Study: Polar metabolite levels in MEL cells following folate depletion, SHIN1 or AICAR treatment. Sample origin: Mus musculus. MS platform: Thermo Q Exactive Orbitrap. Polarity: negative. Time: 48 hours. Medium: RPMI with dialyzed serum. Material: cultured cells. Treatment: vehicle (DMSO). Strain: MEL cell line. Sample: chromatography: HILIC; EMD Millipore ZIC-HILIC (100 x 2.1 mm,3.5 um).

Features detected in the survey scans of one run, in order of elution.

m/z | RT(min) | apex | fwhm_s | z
189.051 | 7.92 | 1.4e5 | 18 | -
466.101 | 7.92 | 1.4e5 | 9 | -
159.066 | 7.92 | 1.2e5 | 9 | -
448.054 | 7.92 | 1.1e5 | 9 | -
139.999 | 7.92 | 1.0e5 | 11 | -
177.040 | 7.92 | 9.3e4 | 14 | -
274.037 | 7.92 | 8.0e4 | 9 | -
245.030 | 7.96 | 6.3e5 | 14 | -
304.048 | 7.96 | 6.0e5 | 18 | 1
221.030 | 7.96 | 4.7e5 | 25 | -
144.006 | 7.96 | 4.2e5 | 18 | -
151.996 | 7.96 | 3.6e5 | 21 | -
263.021 | 7.96 | 3.0e5 | 25 | -
275.021 | 7.96 | 2.9e5 | 14 | -
215.020 | 7.96 | 2.6e5 | 14 | -
323.062 | 7.96 | 2.0e5 | 21 | -
403.060 | 7.96 | 1.8e5 | 18 | -
278.063 | 7.96 | 1.7e5 | 11 | -
303.051 | 7.96 | 1.5e5 | 16 | -
363.057 | 7.96 | 1.4e5 | 18 | -
274.056 | 7.96 | 1.3e5 | 16 | -
229.035 | 7.96 | 1.3e5 | 18 | -
308.062 | 7.96 | 1.2e5 | 16 | -
205.046 | 7.96 | 1.1e5 | 11 | -
337.004 | 7.96 | 1.1e5 | 11 | -
192.040 | 7.96 | 1.1e5 | 14 | -
293.068 | 7.96 | 9.9e4 | 14 | -
304.067 | 7.96 | 8.6e4 | 11 | -
337.058 | 7.96 | 8.4e4 | 11 | -
235.046 | 7.96 | 7.9e4 | 11 | -
350.054 | 8.00 | 5.6e5 | 23 | -
318.027 | 8.00 | 4.6e5 | 14 | 1
272.088 | 8.00 | 4.2e5 | 16 | -
332.062 | 8.00 | 2.8e5 | 25 | -
377.053 | 8.00 | 2.6e5 | 16 | -
234.061 | 8.00 | 2.6e5 | 18 | -
377.072 | 8.00 | 2.5e5 | 14 | -
317.051 | 8.00 | 2.1e5 | 9 | -
172.958 | 8.00 | 2.0e5 | 16 | -
322.058 | 8.00 | 1.9e5 | 16 | -
316.048 | 8.00 | 1.9e5 | 14 | -
349.057 | 8.00 | 1.8e5 | 18 | -
125.035 | 8.00 | 1.7e5 | 27 | -
103.999 | 8.00 | 1.5e5 | 18 | -
159.030 | 8.00 | 1.4e5 | 21 | -
220.064 | 8.00 | 1.4e5 | 11 | -
135.971 | 8.00 | 1.3e5 | 14 | -
199.024 | 8.00 | 1.1e5 | 11 | -
114.056 | 8.04 | 9.7e5 | 21 | -
228.999 | 8.04 | 9.4e5 | 21 | -
293.032 | 8.04 | 8.7e5 | 23 | -
264.054 | 8.04 | 6.9e5 | 14 | -
375.037 | 8.04 | 4.3e5 | 16 | -
386.034 | 8.04 | 3.4e5 | 14 | -
198.041 | 8.04 | 2.5e5 | 18 | -
292.035 | 8.04 | 2.2e5 | 16 | -
287.004 | 8.04 | 1.7e5 | 16 | -
116.007 | 8.04 | 1.5e5 | 21 | -
164.056 | 8.04 | 1.4e5 | 16 | -
301.067 | 8.04 | 1.1e5 | 11 | -
179.056 | 8.04 | 9.8e4 | 21 | -
336.057 | 8.04 | 9.3e4 | 11 | -
116.035 | 8.04 | 9.2e4 | 21 | -
348.038 | 8.08 | 8.6e5 | 18 | -
386.017 | 8.08 | 5.4e5 | 11 | -
191.039 | 8.08 | 4.7e5 | 25 | -
142.014 | 8.08 | 4.6e5 | 27 | -
259.009 | 8.08 | 4.4e5 | 23 | -
331.011 | 8.08 | 4.1e5 | 11 | -
301.020 | 8.08 | 3.5e5 | 16 | -
146.017 | 8.08 | 3.2e5 | 48 | -
192.023 | 8.08 | 2.6e5 | 23 | -
360.057 | 8.08 | 2.6e5 | 16 | -
372.970 | 8.08 | 2.5e5 | 14 | -
294.993 | 8.08 | 2.2e5 | 16 | -
102.019 | 8.08 | 2.1e5 | 25 | -
288.072 | 8.08 | 2.1e5 | 21 | -
333.027 | 8.08 | 2.0e5 | 18 | -
263.040 | 8.08 | 1.9e5 | 18 | -
352.069 | 8.08 | 1.8e5 | 11 | -
372.038 | 8.08 | 1.8e5 | 9 | -
364.998 | 8.08 | 1.7e5 | 9 | -
308.079 | 8.08 | 1.7e5 | 9 | -
390.048 | 8.08 | 1.5e5 | 9 | -
127.999 | 8.08 | 1.4e5 | 18 | -
158.993 | 8.08 | 1.4e5 | 14 | -
146.046 | 8.08 | 1.3e5 | 16 | -
258.061 | 8.08 | 1.2e5 | 21 | -
320.991 | 8.08 | 1.2e5 | 9 | -
382.063 | 8.08 | 1.2e5 | 9 | -
405.048 | 8.11 | 1.0e6 | 11 | -
334.058 | 8.11 | 9.5e5 | 14 | -
808.121 | 8.11 | 8.4e5 | 16 | 1
189.004 | 8.11 | 7.8e5 | 16 | -
361.021 | 8.11 | 5.4e5 | 9 | -
373.022 | 8.11 | 5.2e5 | 14 | -
160.025 | 8.11 | 5.0e5 | 16 | -
250.986 | 8.11 | 4.3e5 | 14 | -
209.030 | 8.11 | 3.6e5 | 25 | -
172.001 | 8.11 | 3.6e5 | 16 | -
388.981 | 8.11 | 3.5e5 | 11 | -
322.046 | 8.11 | 3.2e5 | 18 | -
174.004 | 8.11 | 2.7e5 | 16 | -
174.988 | 8.11 | 2.6e5 | 16 | -
333.062 | 8.11 | 2.5e5 | 14 | -
170.009 | 8.11 | 1.9e5 | 18 | -
179.019 | 8.11 | 1.9e5 | 18 | -
149.009 | 8.11 | 1.9e5 | 9 | -
256.992 | 8.11 | 1.8e5 | 27 | -
134.046 | 8.11 | 1.7e5 | 21 | -
204.051 | 8.11 | 1.7e5 | 18 | -
272.041 | 8.11 | 1.6e5 | 18 | -
365.053 | 8.11 | 1.6e5 | 11 | -
352.057 | 8.11 | 1.4e5 | 11 | -
121.029 | 8.11 | 1.3e5 | 25 | -
289.056 | 8.11 | 1.3e5 | 18 | -
306.063 | 8.11 | 1.2e5 | 9 | -
369.007 | 8.15 | 1.0e6 | 14 | 1
164.980 | 8.15 | 1.0e6 | 14 | -
204.999 | 8.15 | 8.8e5 | 21 | -
254.697 | 8.15 | 7.1e5 | 14 | -
344.031 | 8.15 | 6.1e5 | 9 | -
353.053 | 8.15 | 5.3e5 | 14 | -
285.072 | 8.15 | 4.7e5 | 14 | -
321.027 | 8.15 | 4.5e5 | 16 | -
100.988 | 8.15 | 3.9e5 | 14 | -
276.040 | 8.15 | 3.7e5 | 9 | -
289.037 | 8.15 | 3.7e5 | 14 | -
207.014 | 8.15 | 3.7e5 | 11 | -
158.009 | 8.15 | 3.5e5 | 16 | -
346.058 | 8.15 | 3.4e5 | 14 | -
111.020 | 8.15 | 3.2e5 | 14 | -
118.998 | 8.15 | 3.2e5 | 14 | -
217.016 | 8.15 | 2.7e5 | 14 | -
362.053 | 8.15 | 2.5e5 | 11 | -
363.037 | 8.15 | 2.2e5 | 16 | -
349.041 | 8.15 | 2.2e5 | 11 | -
343.011 | 8.15 | 2.0e5 | 11 | -
231.014 | 8.15 | 1.8e5 | 21 | -
186.004 | 8.15 | 1.7e5 | 14 | -
381.048 | 8.15 | 1.6e5 | 7 | -
332.042 | 8.15 | 1.3e5 | 9 | -
376.032 | 8.15 | 1.3e5 | 14 | -
129.986 | 8.15 | 9.6e4 | 9 | -
239.003 | 8.19 | 9.7e5 | 14 | -
399.937 | 8.19 | 7.8e5 | 14 | -
218.030 | 8.19 | 7.7e5 | 23 | -
259.093 | 8.19 | 6.8e5 | 11 | -
351.037 | 8.19 | 5.8e5 | 16 | -
334.046 | 8.19 | 5.6e5 | 14 | -
85.029 | 8.19 | 5.2e5 | 32 | -
101.024 | 8.19 | 4.5e5 | 25 | -
88.988 | 8.19 | 3.9e5 | 23 | -
162.041 | 8.19 | 3.9e5 | 21 | -
161.026 | 8.19 | 3.5e5 | 11 | -
83.014 | 8.19 | 2.5e5 | 16 | -
132.030 | 8.19 | 2.0e5 | 14 | -
110.024 | 8.19 | 2.0e5 | 25 | -
203.031 | 8.19 | 1.9e5 | 11 | -
507.008 | 8.19 | 1.7e5 | 11 | 1
166.054 | 8.23 | 1.0e6 | 25 | -
345.074 | 8.23 | 7.3e5 | 9 | -
171.041 | 8.23 | 7.1e5 | 16 | -
164.038 | 8.23 | 6.9e5 | 9 | -
278.087 | 8.23 | 3.6e5 | 14 | -
238.007 | 8.23 | 3.2e5 | 11 | -
494.095 | 8.23 | 2.8e5 | 9 | -
141.030 | 8.23 | 2.3e5 | 11 | -
331.028 | 8.27 | 9.6e5 | 9 | -
232.046 | 8.27 | 5.5e5 | 9 | -
260.041 | 8.27 | 3.9e5 | 16 | -
428.979 | 8.27 | 2.8e5 | 14 | -
195.051 | 8.30 | 5.6e5 | 7 | -
157.012 | 8.34 | 1.0e6 | 11 | -
469.029 | 8.34 | 7.2e5 | 9 | -
337.088 | 8.34 | 6.6e5 | 7 | -
249.025 | 8.38 | 6.0e5 | 25 | -
101.005 | 8.49 | 8.1e5 | 16 | -
508.090 | 8.49 | 3.9e5 | 7 | -
158.993 | 8.57 | 9.9e5 | 14 | -
226.996 | 8.57 | 9.2e5 | 18 | -
303.033 | 8.57 | 8.2e5 | 7 | -
217.035 | 8.57 | 5.1e5 | 9 | -
214.012 | 8.61 | 6.6e5 | 11 | -
94.925 | 8.61 | 3.8e5 | 9 | -
304.035 | 8.61 | 3.7e5 | 9 | -
72.993 | 8.61 | 2.9e5 | 36 | -
199.805 | 8.64 | 1.0e6 | 9 | -
288.041 | 8.64 | 9.8e5 | 14 | -
160.842 | 8.64 | 7.6e5 | 9 | -
386.049 | 8.64 | 7.4e5 | 14 | -
85.029 | 8.64 | 6.7e5 | 16 | -
322.046 | 8.64 | 6.3e5 | 39 | -
162.839 | 8.64 | 6.2e5 | 7 | -
198.982 | 8.64 | 5.4e5 | 9 | -
222.991 | 8.64 | 4.5e5 | 9 | -
131.035 | 8.64 | 2.4e5 | 18 | -
190.035 | 8.68 | 1.1e6 | 14 | -
379.032 | 8.68 | 9.5e5 | 11 | -
232.046 | 8.68 | 8.3e5 | 11 | -
371.046 | 8.68 | 8.2e5 | 16 | -
145.033 | 8.68 | 5.9e5 | 9 | -
305.015 | 8.68 | 5.8e5 | 14 | -
127.003 | 8.68 | 5.1e5 | 16 | -
112.988 | 8.68 | 3.9e5 | 9 | -
112.999 | 8.68 | 3.2e5 | 14 | -
361.021 | 8.68 | 3.0e5 | 9 | -
116.035 | 8.68 | 2.9e5 | 45 | -
206.030 | 8.72 | 7.0e5 | 14 | -
217.029 | 8.72 | 4.5e5 | 11 | -
102.019 | 8.72 | 3.8e5 | 23 | -
119.035 | 8.72 | 2.7e5 | 48 | -
169.014 | 8.72 | 2.4e5 | 32 | -
352.052 | 8.72 | 2.3e5 | 11 | -
175.013 | 8.72 | 1.6e5 | 14 | -
285.025 | 8.76 | 8.2e5 | 18 | -
239.003 | 8.76 | 4.2e5 | 20 | -
143.010 | 8.76 | 4.1e5 | 11 | -
247.045 | 8.76 | 3.9e5 | 11 | -
350.054 | 8.76 | 3.4e5 | 9 | -
130.014 | 8.76 | 3.3e5 | 20 | -
184.986 | 8.76 | 1.7e5 | 7 | -
402.117 | 8.76 | 1.3e5 | 11 | -
305.032 | 8.80 | 7.3e5 | 34 | -
307.030 | 8.80 | 7.2e5 | 18 | -
260.041 | 8.80 | 2.8e5 | 14 | -
161.026 | 8.80 | 2.2e5 | 29 | -
132.868 | 8.80 | 2.0e5 | 9 | -
156.002 | 8.80 | 1.7e5 | 9 | -
309.045 | 8.80 | 1.7e5 | 23 | -
264.072 | 8.80 | 1.6e5 | 9 | -
139.004 | 8.80 | 1.4e5 | 9 | -
293.050 | 8.80 | 1.4e5 | 16 | -
188.020 | 8.80 | 1.3e5 | 11 | -
204.999 | 8.80 | 1.1e5 | 9 | -
135.039 | 8.80 | 1.0e5 | 9 | -
205.035 | 8.80 | 1.0e5 | 9 | -
179.019 | 8.83 | 5.4e5 | 29 | -
135.024 | 8.83 | 5.3e5 | 9 | -
323.062 | 8.83 | 3.7e5 | 25 | -
341.036 | 8.83 | 3.3e5 | 9 | -
393.078 | 8.83 | 3.0e5 | 14 | -
308.098 | 8.83 | 3.0e5 | 11 | -
248.046 | 8.83 | 2.5e5 | 25 | -
331.071 | 8.83 | 2.4e5 | 11 | -
279.069 | 8.83 | 2.4e5 | 9 | -
143.035 | 8.83 | 2.2e5 | 25 | -
318.064 | 8.83 | 2.1e5 | 18 | -
401.065 | 8.83 | 1.7e5 | 11 | -
305.025 | 8.83 | 1.4e5 | 9 | -
419.063 | 8.83 | 1.4e5 | 11 | -
110.025 | 8.83 | 1.3e5 | 9 | -
130.087 | 8.83 | 1.2e5 | 9 | -
114.056 | 8.87 | 6.7e5 | 50 | -
163.073 | 8.87 | 6.5e5 | 14 | -
297.046 | 8.87 | 3.8e5 | 20 | -
274.056 | 8.87 | 3.5e5 | 11 | -
486.110 | 8.87 | 3.2e5 | 14 | -
337.088 | 8.87 | 3.0e5 | 14 | -
261.061 | 8.87 | 2.8e5 | 16 | -
88.988 | 8.87 | 2.6e5 | 36 | -
271.067 | 8.87 | 2.6e5 | 14 | -
279.040 | 8.87 | 2.1e5 | 9 | -
223.033 | 8.87 | 1.9e5 | 11 | -
229.035 | 8.87 | 1.9e5 | 25 | -
316.036 | 8.87 | 1.7e5 | 25 | -
512.088 | 8.87 | 1.6e5 | 9 | 1
291.083 | 8.87 | 1.6e5 | 20 | -
322.058 | 8.87 | 1.4e5 | 32 | -
103.999 | 8.87 | 1.3e5 | 32 | -
220.046 | 8.87 | 1.3e5 | 14 | -
138.019 | 8.87 | 1.3e5 | 11 | -
83.025 | 8.87 | 1.0e5 | 9 | -
293.075 | 8.87 | 9.3e4 | 9 | -
129.056 | 8.87 | 8.4e4 | 9 | -
242.080 | 8.91 | 1.1e6 | 16 | -
439.148 | 8.91 | 1.0e6 | 14 | 1
211.001 | 8.91 | 9.1e5 | 16 | -
458.154 | 8.91 | 6.9e5 | 11 | -
317.032 | 8.91 | 6.8e5 | 36 | -
226.048 | 8.91 | 6.3e5 | 16 | -
218.030 | 8.91 | 5.7e5 | 16 | -
242.030 | 8.91 | 3.1e5 | 14 | -
179.056 | 8.91 | 3.0e5 | 32 | -
241.072 | 8.91 | 2.9e5 | 11 | -
181.027 | 8.91 | 2.5e5 | 14 | -
360.106 | 8.91 | 1.7e5 | 11 | -
316.116 | 8.91 | 1.7e5 | 14 | -
200.020 | 8.91 | 1.5e5 | 36 | -
231.062 | 8.91 | 1.5e5 | 11 | -
202.048 | 8.91 | 1.4e5 | 11 | -
154.014 | 8.91 | 1.3e5 | 32 | -
123.902 | 8.91 | 1.3e5 | 43 | -
125.024 | 8.91 | 1.2e5 | 34 | -
328.116 | 8.91 | 1.2e5 | 14 | -
219.004 | 8.91 | 9.2e4 | 11 | -
306.051 | 8.91 | 8.6e4 | 14 | -
513.198 | 8.93 | 1.5e5 | 10 | -
313.023 | 8.95 | 9.7e5 | 9 | -
392.132 | 8.95 | 6.9e5 | 14 | -
281.057 | 8.95 | 6.5e5 | 16 | -
195.051 | 8.95 | 5.6e5 | 11 | -
428.109 | 8.95 | 5.0e5 | 11 | -
664.118 | 8.95 | 4.7e5 | 16 | -
294.069 | 8.95 | 4.5e5 | 18 | -
307.047 | 8.95 | 4.2e5 | 27 | -
387.154 | 8.95 | 4.2e5 | 9 | -
367.099 | 8.95 | 3.0e5 | 9 | -
125.001 | 8.95 | 2.6e5 | 14 | -
219.070 | 8.95 | 2.6e5 | 11 | -
374.089 | 8.95 | 2.5e5 | 11 | -
183.041 | 8.95 | 1.7e5 | 16 | -
167.011 | 8.95 | 1.6e5 | 9 | -
170.043 | 8.95 | 1.5e5 | 16 | -
102.056 | 8.95 | 1.2e5 | 14 | -
418.111 | 8.95 | 1.1e5 | 11 | -
436.159 | 8.95 | 1.1e5 | 11 | -
213.017 | 8.95 | 9.8e4 | 11 | -
332.111 | 8.95 | 9.6e4 | 16 | -
320.062 | 8.95 | 8.8e4 | 14 | -
101.005 | 8.95 | 8.6e4 | 9 | -
216.051 | 8.95 | 8.6e4 | 25 | -
516.120 | 8.96 | 1.2e5 | 11 | -
294.082 | 8.98 | 4.8e5 | 16 | -
422.143 | 8.98 | 4.6e5 | 11 | -
89.044 | 8.98 | 3.3e5 | 16 | -
215.019 | 8.98 | 2.5e5 | 16 | -
293.175 | 8.98 | 1.9e5 | 135 | -
230.019 | 8.98 | 1.8e5 | 14 | -
124.988 | 8.98 | 1.8e5 | 36 | -
343.033 | 8.98 | 1.6e5 | 11 | -
310.114 | 8.98 | 1.6e5 | 11 | -
275.088 | 8.98 | 1.5e5 | 18 | -
259.046 | 8.98 | 1.3e5 | 16 | -
369.084 | 8.98 | 1.3e5 | 9 | -
263.021 | 8.98 | 1.2e5 | 23 | -
171.013 | 8.98 | 1.0e5 | 9 | -
273.072 | 9.02 | 8.6e5 | 14 | -
228.999 | 9.02 | 6.4e5 | 16 | -
327.057 | 9.02 | 6.1e5 | 27 | -
300.017 | 9.02 | 5.6e5 | 14 | -
353.089 | 9.02 | 4.6e5 | 11 | -
92.047 | 9.02 | 4.4e5 | 16 | -
166.054 | 9.02 | 4.1e5 | 61 | -
378.097 | 9.02 | 3.8e5 | 11 | -
347.043 | 9.02 | 3.5e5 | 11 | -
269.014 | 9.02 | 3.0e5 | 14 | -
135.024 | 9.02 | 2.7e5 | 11 | -
165.031 | 9.02 | 1.8e5 | 16 | -
357.067 | 9.02 | 1.7e5 | 14 | -
170.009 | 9.02 | 1.4e5 | 20 | -
665.121 | 9.02 | 1.2e5 | 11 | -
199.025 | 9.02 | 1.2e5 | 16 | -
112.999 | 9.02 | 1.1e5 | 27 | -
127.999 | 9.02 | 1.1e5 | 20 | -
222.062 | 9.02 | 1.0e5 | 11 | -
158.009 | 9.02 | 1.0e5 | 23 | -
157.011 | 9.02 | 9.8e4 | 16 | -
215.115 | 9.02 | 9.0e4 | 9 | -
232.046 | 9.02 | 8.0e4 | 20 | -
323.079 | 9.06 | 5.7e5 | 25 | 1
365.053 | 9.06 | 5.0e5 | 11 | -
113.024 | 9.06 | 3.7e5 | 45 | -
352.057 | 9.06 | 2.9e5 | 16 | -
381.084 | 9.06 | 2.8e5 | 9 | -
237.124 | 9.06 | 2.1e5 | 45 | -
177.040 | 9.06 | 1.9e5 | 20 | -
287.040 | 9.06 | 1.9e5 | 23 | -
352.069 | 9.06 | 1.9e5 | 16 | -
245.041 | 9.06 | 1.8e5 | 14 | -
322.083 | 9.06 | 1.7e5 | 23 | -
299.020 | 9.06 | 1.4e5 | 9 | -
376.052 | 9.06 | 1.3e5 | 14 | -
383.063 | 9.06 | 1.3e5 | 11 | -
191.068 | 9.06 | 1.1e5 | 11 | -
101.035 | 9.06 | 1.0e5 | 11 | -
116.959 | 9.06 | 1.0e5 | 25 | -
233.030 | 9.06 | 1.0e5 | 14 | -
524.106 | 9.06 | 1.0e5 | 9 | -
367.069 | 9.06 | 1.0e5 | 9 | -
110.024 | 9.06 | 9.7e4 | 25 | -
766.111 | 9.06 | 9.4e4 | 11 | -
247.045 | 9.06 | 8.4e4 | 18 | -
259.009 | 9.10 | 8.7e5 | 30 | 1
351.074 | 9.10 | 7.1e5 | 14 | -
374.114 | 9.10 | 5.5e5 | 11 | -
351.038 | 9.10 | 4.6e5 | 11 | -
305.051 | 9.10 | 4.2e5 | 14 | -
293.032 | 9.10 | 3.8e5 | 18 | -
262.056 | 9.10 | 3.6e5 | 14 | -
223.046 | 9.10 | 3.4e5 | 11 | -
95.980 | 9.10 | 3.3e5 | 68 | -
235.046 | 9.10 | 2.9e5 | 27 | -
192.051 | 9.10 | 2.7e5 | 14 | -
494.095 | 9.10 | 2.7e5 | 11 | -
382.550 | 9.10 | 2.3e5 | 16 | -
349.089 | 9.10 | 2.1e5 | 11 | -
341.036 | 9.10 | 2.1e5 | 16 | -
320.031 | 9.10 | 1.8e5 | 14 | -
171.041 | 9.10 | 1.6e5 | 18 | -
